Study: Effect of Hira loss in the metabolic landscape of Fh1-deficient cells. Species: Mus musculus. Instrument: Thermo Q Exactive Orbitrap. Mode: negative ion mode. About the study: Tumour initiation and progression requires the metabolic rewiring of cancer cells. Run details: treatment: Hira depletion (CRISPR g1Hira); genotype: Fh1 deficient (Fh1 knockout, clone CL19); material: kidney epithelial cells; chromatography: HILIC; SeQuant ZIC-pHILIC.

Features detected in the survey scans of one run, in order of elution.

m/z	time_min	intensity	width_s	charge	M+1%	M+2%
308.099	8.85	6.8e5	18	1	17	-
382.049	8.85	4.9e5	9	-	-	-
555.156	8.85	1.9e5	21	-	-	-
114.056	8.85	1.7e5	70	-	-	-
83.014	8.85	1.3e5	50	-	-	-
231.052	8.85	8.5e4	8	-	-	-
244.091	8.85	7.5e4	18	-	-	-
436.114	8.87	2.2e5	22	-	-	-
222.062	8.87	2.2e5	44	-	-	-
192.989	8.87	7.7e4	10	-	-	-
482.093	8.87	7.4e4	6	-	-	-
297.973	8.89	5.2e5	18	-	-	-
166.046	8.89	9.7e4	15	-	-	-
268.740	8.89	9.3e4	15	-	-	-
206.011	8.89	9.3e4	7	-	-	-
266.152	8.89	7.6e4	13	-	-	-
123.902	8.91	6.2e5	5	-	-	-
123.971	8.91	2.3e5	7	-	-	-
198.954	8.91	7.4e4	16	-	-	-
126.012	8.93	1.0e6	7	-	-	-
73.029	8.93	4.0e5	12	-	-	-
205.053	8.93	2.4e5	45	-	-	-
585.126	8.93	2.0e5	9	-	-	-
492.122	8.93	1.7e5	13	-	-	-
194.050	8.93	8.6e4	14	-	-	-
169.124	8.93	7.6e4	13	-	-	-
521.035	8.93	7.5e4	8	-	-	-
96.970	8.95	9.9e5	9	-	-	-
124.015	8.95	2.9e5	16	-	-	-
102.064	8.95	1.7e5	71	-	-	-
433.114	8.95	1.5e5	7	-	-	-
460.111	8.95	1.2e5	12	-	-	-
251.026	8.95	1.0e5	9	-	-	-
221.985	8.95	9.5e4	10	-	-	-
710.140	8.95	9.3e4	8	-	-	-
323.080	8.95	8.3e4	10	-	-	-
124.014	8.97	7.2e5	13	-	-	-
124.044	8.97	3.8e5	7	-	-	-
125.900	8.97	2.5e5	31	-	-	-
220.793	8.97	1.5e5	68	-	-	-
